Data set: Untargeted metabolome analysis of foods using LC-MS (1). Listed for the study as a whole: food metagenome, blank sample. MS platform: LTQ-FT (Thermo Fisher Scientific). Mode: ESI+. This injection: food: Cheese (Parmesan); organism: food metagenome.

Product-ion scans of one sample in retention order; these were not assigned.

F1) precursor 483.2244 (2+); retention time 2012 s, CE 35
175.1362 Th, 105
202.8665 Th, 216
278.0359 Th, 78
332.1487 Th, 84
406.3352 Th, 329
408.8108 Th, 122
436.3926 Th, 175
447.1256 Th, 97
460.4602 Th, 83
466.0640 Th, 92
474.6463 Th, 401
519.3688 Th, 118
532.2078 Th, 68
560.2753 Th, 411
561.3002 Th, 64
634.4196 Th, 297
688.3186 Th, 136
746.4395 Th, 97
763.4235 Th, 999
764.5698 Th, 215
816.4316 Th, 538
817.5251 Th, 178

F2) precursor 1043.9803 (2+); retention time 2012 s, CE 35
671.9728 Th, 236
752.9661 Th, 840
898.5229 Th, 999
1139.7799 Th, 140
1908.6976 Th, 133
1909.7799 Th, 579
1919.7360 Th, 280
1934.6591 Th, 99
1940.7421 Th, 97
1952.0245 Th, 547
1956.6302 Th, 147
1961.3694 Th, 128
1966.9364 Th, 657
1976.9578 Th, 142
1978.9323 Th, 135
1984.2522 Th, 156
1984.9309 Th, 129
1986.2225 Th, 108
1989.0164 Th, 186
1993.6711 Th, 200
1996.5255 Th, 122
1999.0496 Th, 122

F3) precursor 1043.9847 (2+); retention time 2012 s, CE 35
752.9811 Th, 355
898.4613 Th, 384
1934.3282 Th, 100
1943.0022 Th, 195
1944.8600 Th, 235
1948.9584 Th, 147
1953.4240 Th, 86
1958.7003 Th, 141
1959.7395 Th, 139
1960.7224 Th, 119
1967.7916 Th, 999
1968.7211 Th, 105
1970.0621 Th, 161
1972.5085 Th, 82
1982.6282 Th, 184
1983.3030 Th, 80
1984.2914 Th, 141
1985.7048 Th, 99
1986.7201 Th, 138
1994.4744 Th, 111
1995.6951 Th, 124
1996.7496 Th, 109

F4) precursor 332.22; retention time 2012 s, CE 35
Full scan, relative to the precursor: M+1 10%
129.0430 Th, 297
150.0145 Th, 89
201.0997 Th, 999
219.1176 Th, 120
296.3580 Th, 142
314.1459 Th, 161
315.2136 Th, 60

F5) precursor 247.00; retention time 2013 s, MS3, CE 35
219.1243 Th, 999

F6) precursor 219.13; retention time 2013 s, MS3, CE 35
71.9070 Th, 122
120.0426 Th, 999
190.8317 Th, 118

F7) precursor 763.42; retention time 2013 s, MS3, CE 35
358.0638 Th, 86
486.3772 Th, 59
519.3727 Th, 149
579.5335 Th, 45
596.3665 Th, 190
614.5117 Th, 366
728.4794 Th, 42
745.4213 Th, 999

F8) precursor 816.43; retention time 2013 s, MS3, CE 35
369.1504 Th, 56
467.3547 Th, 75
514.3723 Th, 48
559.7728 Th, 70
560.4968 Th, 93
596.4019 Th, 75
781.5593 Th, 69
798.5020 Th, 999
799.5132 Th, 402

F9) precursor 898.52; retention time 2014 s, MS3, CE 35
570.4983 Th, 129
671.9471 Th, 436
674.5350 Th, 56
703.4916 Th, 47
729.4824 Th, 43
752.9566 Th, 999

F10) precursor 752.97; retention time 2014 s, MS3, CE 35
570.5143 Th, 313
591.4964 Th, 76
672.0067 Th, 999
735.4361 Th, 41

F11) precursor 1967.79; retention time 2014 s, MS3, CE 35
1789.9126 Th, 148
1804.8384 Th, 331
1874.0654 Th, 372
1890.9985 Th, 172
1897.7407 Th, 332
1899.7656 Th, 445
1901.8674 Th, 148
1913.3289 Th, 371
1919.6277 Th, 665
1923.8918 Th, 999
1924.6931 Th, 273
1931.2732 Th, 169
1939.1194 Th, 364
1944.3792 Th, 197
1947.9331 Th, 150
1948.8794 Th, 204
1951.0803 Th, 147
1955.8772 Th, 766
1957.8894 Th, 513
1962.3679 Th, 433
1963.4163 Th, 239
1964.7078 Th, 938

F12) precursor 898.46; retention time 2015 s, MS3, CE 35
671.9479 Th, 408
752.9801 Th, 999

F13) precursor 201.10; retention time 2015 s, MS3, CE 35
129.0792 Th, 999
182.9375 Th, 46

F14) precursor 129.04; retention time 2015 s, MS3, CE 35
83.9351 Th, 999

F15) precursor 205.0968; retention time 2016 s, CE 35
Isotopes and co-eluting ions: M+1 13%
188.0172 Th, 999

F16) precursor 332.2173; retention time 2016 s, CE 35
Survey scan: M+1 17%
129.0010 Th, 261
150.0588 Th, 42
201.0588 Th, 999
219.1629 Th, 118
296.2702 Th, 162
314.1938 Th, 166
315.3269 Th, 79

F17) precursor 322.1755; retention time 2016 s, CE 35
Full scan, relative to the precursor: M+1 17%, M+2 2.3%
219.1071 Th, 57
246.9974 Th, 999

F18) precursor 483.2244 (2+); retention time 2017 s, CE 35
174.9543 Th, 130
202.9099 Th, 381
260.1228 Th, 109
406.3670 Th, 326
408.8049 Th, 131
436.9178 Th, 126
447.8724 Th, 181
465.6283 Th, 105
474.5287 Th, 212
519.2799 Th, 304
520.4210 Th, 137
532.2896 Th, 178
542.2470 Th, 136
560.2905 Th, 329
634.4255 Th, 575
688.6124 Th, 150
689.5247 Th, 103
747.4117 Th, 88
763.3692 Th, 999
764.3461 Th, 301
816.4671 Th, 488
817.4712 Th, 161

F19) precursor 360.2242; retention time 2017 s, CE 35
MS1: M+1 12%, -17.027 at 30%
158.1109 Th, 687
175.0155 Th, 924
185.9417 Th, 120
229.1600 Th, 98
243.0456 Th, 199
247.0937 Th, 999
271.0956 Th, 82
280.3004 Th, 124
298.2667 Th, 409
314.2901 Th, 57
318.1794 Th, 66
324.3237 Th, 188
342.1555 Th, 844
343.2825 Th, 68
350.6789 Th, 145

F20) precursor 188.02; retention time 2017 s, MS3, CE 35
144.0871 Th, 97
145.9442 Th, 999

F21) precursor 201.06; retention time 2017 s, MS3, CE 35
129.0324 Th, 999

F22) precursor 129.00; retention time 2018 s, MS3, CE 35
83.9722 Th, 999
101.0144 Th, 52

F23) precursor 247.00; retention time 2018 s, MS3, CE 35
219.0614 Th, 999

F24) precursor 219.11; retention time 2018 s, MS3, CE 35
71.8407 Th, 130
119.9444 Th, 999

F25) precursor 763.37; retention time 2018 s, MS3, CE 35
406.4200 Th, 119
450.5399 Th, 47
519.2577 Th, 146
578.3708 Th, 88
595.8824 Th, 95
596.6844 Th, 163
614.4539 Th, 439
745.5161 Th, 999
746.4433 Th, 168

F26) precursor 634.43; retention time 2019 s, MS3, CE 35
260.0930 Th, 712
356.9261 Th, 470
467.6025 Th, 85
468.2558 Th, 350
485.2122 Th, 843
519.6329 Th, 999
529.0793 Th, 657
616.5344 Th, 886

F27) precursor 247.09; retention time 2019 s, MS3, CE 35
73.9403 Th, 48
112.1314 Th, 92
113.9358 Th, 239
115.8635 Th, 70
169.1345 Th, 280
175.0980 Th, 777
187.0020 Th, 999
188.0256 Th, 352
203.0783 Th, 41
212.0388 Th, 115
213.0149 Th, 331
229.0559 Th, 688
230.2186 Th, 122

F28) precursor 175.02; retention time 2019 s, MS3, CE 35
59.9680 Th, 129
112.0229 Th, 55
114.0399 Th, 61
115.9986 Th, 233
130.0884 Th, 220
157.0513 Th, 715
158.0222 Th, 999

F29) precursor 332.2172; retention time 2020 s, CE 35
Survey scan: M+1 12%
128.9567 Th, 242
201.0915 Th, 999
219.1830 Th, 105
296.3260 Th, 154
314.2229 Th, 112
315.2105 Th, 70

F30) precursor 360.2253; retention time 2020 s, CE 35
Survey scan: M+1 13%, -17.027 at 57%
118.0091 Th, 69
158.0732 Th, 482
175.0449 Th, 866
185.8172 Th, 99
187.1226 Th, 41
229.2389 Th, 54
243.0321 Th, 240
247.1836 Th, 463
280.2161 Th, 74
298.2360 Th, 203
324.1934 Th, 142
342.1259 Th, 999
342.9461 Th, 54

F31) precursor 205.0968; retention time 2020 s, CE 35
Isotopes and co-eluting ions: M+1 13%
188.0088 Th, 999

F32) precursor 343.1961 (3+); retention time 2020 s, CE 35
327.3311 Th, 999
384.8918 Th, 40
448.9861 Th, 535

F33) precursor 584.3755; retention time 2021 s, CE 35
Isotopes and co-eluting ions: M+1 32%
226.0370 Th, 117
340.2108 Th, 56
357.2543 Th, 999
453.3380 Th, 59
456.3806 Th, 212
566.8167 Th, 45

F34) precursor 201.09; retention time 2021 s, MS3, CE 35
128.9872 Th, 999
183.0213 Th, 74

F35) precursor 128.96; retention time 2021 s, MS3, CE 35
83.9358 Th, 999
100.9852 Th, 126
111.0540 Th, 49

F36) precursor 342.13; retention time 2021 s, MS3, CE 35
114.0212 Th, 42
118.0493 Th, 619
225.0133 Th, 322
296.2581 Th, 62
298.3011 Th, 576
314.2390 Th, 429
324.0871 Th, 999

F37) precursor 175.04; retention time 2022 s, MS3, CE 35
59.7070 Th, 110
70.0138 Th, 90
112.0400 Th, 187
115.9400 Th, 631
130.0319 Th, 350
157.0319 Th, 779
158.0679 Th, 999

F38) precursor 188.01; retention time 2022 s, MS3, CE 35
144.0053 Th, 94
145.9682 Th, 999

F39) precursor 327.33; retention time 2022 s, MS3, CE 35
128.9112 Th, 44
177.6908 Th, 122
208.1342 Th, 95
226.1375 Th, 191
227.0898 Th, 49
243.2209 Th, 58
244.1784 Th, 304
245.3639 Th, 50
248.3509 Th, 86
282.4230 Th, 76
288.0479 Th, 53
290.7166 Th, 999
291.3971 Th, 275
303.8273 Th, 66
304.6536 Th, 351
305.3589 Th, 47
313.3001 Th, 182
315.5036 Th, 95

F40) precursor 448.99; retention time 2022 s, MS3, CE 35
384.9652 Th, 373
431.5492 Th, 46
440.1986 Th, 999
441.0443 Th, 146

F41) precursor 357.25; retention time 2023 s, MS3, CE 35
198.2209 Th, 44
226.1127 Th, 999
260.2062 Th, 84
339.1407 Th, 57
340.3386 Th, 311

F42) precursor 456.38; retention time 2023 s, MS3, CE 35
224.8570 Th, 75
242.3458 Th, 992
243.2548 Th, 333
260.1155 Th, 351
357.4121 Th, 999
438.4669 Th, 100

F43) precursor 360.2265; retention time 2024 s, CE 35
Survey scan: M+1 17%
118.0018 Th, 59
158.1391 Th, 423
175.0602 Th, 666
225.0081 Th, 44
243.1370 Th, 249
247.0943 Th, 280
280.2979 Th, 47
298.3046 Th, 211
300.1262 Th, 43
324.2731 Th, 146
342.1385 Th, 999
343.2223 Th, 44

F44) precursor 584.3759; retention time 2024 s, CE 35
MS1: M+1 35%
226.0014 Th, 119
357.2972 Th, 999
456.3486 Th, 264

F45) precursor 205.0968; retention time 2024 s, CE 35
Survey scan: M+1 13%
188.1168 Th, 999

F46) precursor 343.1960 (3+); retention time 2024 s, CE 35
314.7401 Th, 45
327.3920 Th, 999
384.7939 Th, 44
449.0829 Th, 592

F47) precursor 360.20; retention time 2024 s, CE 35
118.0191 Th, 57
158.0582 Th, 302
175.1308 Th, 490
225.0157 Th, 48
243.0166 Th, 244
247.1310 Th, 173
298.2768 Th, 201
324.1473 Th, 85
342.0988 Th, 999
343.1618 Th, 48

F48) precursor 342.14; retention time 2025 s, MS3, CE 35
114.9604 Th, 41
118.0063 Th, 819
139.8606 Th, 50
253.4828 Th, 87
254.3048 Th, 41
280.3034 Th, 48
296.3346 Th, 63
298.2885 Th, 988
314.2912 Th, 298
324.1583 Th, 999

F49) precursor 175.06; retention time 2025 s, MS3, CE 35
60.0008 Th, 146
72.0283 Th, 78
111.7381 Th, 65
116.0305 Th, 317
130.1747 Th, 130
157.0371 Th, 902
158.0643 Th, 999

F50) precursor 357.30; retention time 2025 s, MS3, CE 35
226.0254 Th, 999
244.0159 Th, 49
260.1708 Th, 60
339.2270 Th, 109
340.3120 Th, 281

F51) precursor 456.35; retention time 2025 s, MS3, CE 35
197.0771 Th, 149
242.2556 Th, 894
243.2349 Th, 541
260.2577 Th, 257
307.3821 Th, 70
325.3217 Th, 406
357.3175 Th, 999
438.3636 Th, 84
439.7173 Th, 201

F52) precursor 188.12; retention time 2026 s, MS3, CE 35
144.0354 Th, 86
146.0179 Th, 999

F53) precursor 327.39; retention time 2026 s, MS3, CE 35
147.0376 Th, 74
177.6367 Th, 65
186.6484 Th, 59
198.1385 Th, 58
207.2123 Th, 65
226.0080 Th, 125
226.9327 Th, 75
243.2185 Th, 138
244.2090 Th, 517
246.8275 Th, 54
247.9381 Th, 107
281.7660 Th, 101
282.3973 Th, 111
290.7112 Th, 999
291.3638 Th, 444
293.7080 Th, 54
304.6063 Th, 390
309.7025 Th, 109
313.7057 Th, 71
315.7409 Th, 85
321.4366 Th, 192
322.1479 Th, 124

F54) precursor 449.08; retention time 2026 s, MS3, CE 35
226.1705 Th, 57
384.8279 Th, 124
385.4695 Th, 99
439.8246 Th, 237
440.6026 Th, 999

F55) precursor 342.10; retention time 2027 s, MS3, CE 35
117.9361 Th, 999
156.7679 Th, 102
192.0282 Th, 67
224.9178 Th, 123
280.0718 Th, 99
296.1826 Th, 235
298.2794 Th, 380
314.2847 Th, 220
324.2534 Th, 759

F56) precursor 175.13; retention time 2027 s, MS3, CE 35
59.9304 Th, 110
115.9466 Th, 158
129.9761 Th, 337
157.0807 Th, 462
158.1264 Th, 999

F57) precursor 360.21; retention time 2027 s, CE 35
118.0124 Th, 47
158.1335 Th, 242
175.0836 Th, 373
225.0599 Th, 41
243.0716 Th, 319
247.2093 Th, 281
298.3447 Th, 98
324.3134 Th, 110
342.1142 Th, 999

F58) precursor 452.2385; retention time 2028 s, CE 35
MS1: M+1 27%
243.1508 Th, 46
253.0982 Th, 41
271.1469 Th, 74
434.2362 Th, 999

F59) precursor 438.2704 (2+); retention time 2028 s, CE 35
350.7313 Th, 43
357.3285 Th, 135
364.2350 Th, 100
372.8496 Th, 88
420.7051 Th, 48
430.0592 Th, 999
456.2700 Th, 47
501.5288 Th, 46
519.4937 Th, 51
584.5555 Th, 43
747.4876 Th, 338
748.5181 Th, 105

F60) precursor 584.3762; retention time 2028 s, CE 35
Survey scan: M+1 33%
225.9320 Th, 77
340.2687 Th, 54
357.2138 Th, 999
456.3312 Th, 245
509.2075 Th, 58
556.8298 Th, 41
566.3334 Th, 53
567.0832 Th, 63
572.0447 Th, 51
